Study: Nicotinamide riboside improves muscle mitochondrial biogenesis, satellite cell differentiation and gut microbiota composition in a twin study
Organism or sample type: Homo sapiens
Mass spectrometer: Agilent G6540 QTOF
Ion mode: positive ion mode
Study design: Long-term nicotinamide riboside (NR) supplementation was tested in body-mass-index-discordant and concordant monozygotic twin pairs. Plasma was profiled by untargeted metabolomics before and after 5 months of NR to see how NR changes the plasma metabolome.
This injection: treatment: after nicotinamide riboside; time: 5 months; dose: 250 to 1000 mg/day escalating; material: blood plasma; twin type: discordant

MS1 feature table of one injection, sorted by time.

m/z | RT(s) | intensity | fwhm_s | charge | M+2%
758.570 | 217 | 7.2e2 | 11 | - | -
472.575 | 217 | 5.9e2 | 9 | - | -
990.104 | 217 | 5.9e2 | 8 | - | -
821.709 | 217 | 5.3e2 | 13 | - | -
170.127 | 217 | 5.1e2 | 4 | - | -
310.134 | 217 | 4.9e2 | 9 | - | -
542.513 | 217 | 4.8e2 | 15 | - | -
265.111 | 217 | 3.8e2 | 5 | - | -
244.191 | 218 | 1.0e3 | 26 | - | -
114.065 | 218 | 8.1e2 | 12 | - | -
522.357 | 218 | 6.4e2 | 10 | - | -
396.647 | 218 | 5.9e2 | 10 | - | -
659.512 | 218 | 4.9e2 | 38 | - | -
308.115 | 218 | 4.8e2 | 10 | - | -
162.127 | 218 | 4.2e2 | 15 | - | -
323.052 | 218 | 9.6e2 | 6 | - | -
227.174 | 218 | 8.8e2 | 9 | - | -
796.784 | 218 | 6.1e2 | 15 | - | -
234.222 | 218 | 5.9e2 | 6 | - | -
615.486 | 218 | 5.7e2 | 29 | - | -
153.138 | 218 | 5.5e2 | 6 | - | -
528.534 | 218 | 5.0e2 | 9 | - | -
224.128 | 218 | 4.1e2 | 10 | - | -
196.023 | 219 | 1.4e3 | 10 | - | -
497.342 | 219 | 6.5e2 | 9 | - | -
675.675 | 219 | 6.2e2 | 9 | 1 | -
815.716 | 219 | 6.1e2 | 14 | - | -
819.710 | 219 | 6.1e2 | 9 | - | -
305.046 | 219 | 5.0e2 | 9 | - | -
319.286 | 219 | 4.4e2 | 7 | - | -
152.070 | 219 | 3.8e2 | 8 | - | -
243.289 | 219 | 9.0e2 | 10 | - | -
226.181 | 219 | 9.0e2 | 11 | - | -
302.123 | 219 | 6.7e2 | 7 | - | -
288.229 | 219 | 6.2e2 | 10 | - | -
266.107 | 219 | 5.8e2 | 11 | - | -
199.063 | 219 | 5.6e2 | 4 | - | -
708.497 | 219 | 5.3e2 | 13 | - | -
813.718 | 219 | 3.9e2 | 7 | - | -
280.239 | 219 | 3.9e2 | 10 | - | -
600.468 | 220 | 1.2e3 | 31 | - | -
122.081 | 220 | 1.1e3 | 13 | - | -
246.784 | 220 | 8.7e2 | 7 | - | -
396.644 | 220 | 6.5e2 | 10 | - | -
279.030 | 220 | 6.4e2 | 8 | - | -
710.206 | 220 | 4.2e2 | 16 | - | -
103.049 | 220 | 4.0e2 | 7 | - | -
243.137 | 221 | 5.0e2 | 7 | - | -
300.202 | 221 | 4.8e2 | 10 | - | -
273.049 | 221 | 2.0e3 | 6 | - | -
158.154 | 221 | 7.3e2 | 9 | - | -
513.419 | 221 | 6.9e2 | 26 | - | -
257.222 | 221 | 6.4e2 | 10 | - | -
114.091 | 221 | 5.7e2 | 9 | - | -
350.115 | 221 | 5.6e2 | 12 | - | -
454.375 | 221 | 4.9e2 | 8 | - | -
496.420 | 222 | 1.8e3 | 54 | - | -
375.098 | 222 | 8.9e2 | 9 | - | -
391.343 | 222 | 6.2e2 | 20 | - | -
170.082 | 222 | 5.8e2 | 6 | - | -
665.460 | 222 | 4.2e2 | 26 | - | -
199.130 | 222 | 7.5e2 | 12 | - | -
358.093 | 222 | 5.8e2 | 12 | - | -
422.348 | 222 | 4.3e2 | 8 | - | -
198.157 | 222 | 4.2e2 | 4 | - | -
440.378 | 222 | 4.2e2 | 5 | - | -
290.286 | 222 | 4.0e2 | 10 | - | -
304.061 | 222 | 3.9e2 | 9 | - | -
369.385 | 222 | 3.8e2 | 12 | - | -
285.298 | 223 | 6.8e2 | 10 | - | -
798.777 | 223 | 4.9e2 | 7 | - | -
365.342 | 223 | 4.5e2 | 6 | - | -
222.112 | 223 | 4.5e2 | 16 | - | -
241.190 | 223 | 4.3e2 | 5 | - | -
227.171 | 224 | 9.6e2 | 5 | - | -
402.098 | 224 | 6.0e2 | 13 | - | -
172.851 | 224 | 5.2e2 | 23 | - | -
350.109 | 224 | 4.6e2 | 6 | - | -
107.070 | 224 | 4.4e2 | 2 | - | -
396.356 | 224 | 4.4e2 | 10 | - | -
256.175 | 224 | 4.0e2 | 5 | - | -
439.382 | 224 | 1.4e3 | 57 | - | -
483.409 | 224 | 1.2e3 | 70 | - | -
336.314 | 224 | 9.6e2 | 8 | - | -
322.283 | 224 | 7.1e2 | 12 | - | -
428.383 | 224 | 6.5e2 | 26 | - | -
59.060 | 224 | 4.8e2 | 8 | - | -
312.158 | 224 | 4.4e2 | 10 | - | -
794.787 | 224 | 4.0e2 | 10 | - | -
380.337 | 225 | 1.9e3 | 50 | - | -
243.134 | 225 | 6.1e2 | 13 | - | -
565.566 | 225 | 6.1e2 | 47 | - | -
541.451 | 225 | 6.1e2 | 11 | - | -
89.060 | 225 | 5.0e2 | 4 | - | -
170.854 | 225 | 4.6e2 | 17 | - | -
679.505 | 225 | 4.2e2 | 7 | - | -
316.175 | 225 | 3.8e2 | 6 | - | -
658.510 | 226 | 9.1e2 | 46 | - | -
485.176 | 226 | 4.0e2 | 4 | - | -
239.148 | 226 | 9.8e2 | 9 | - | -
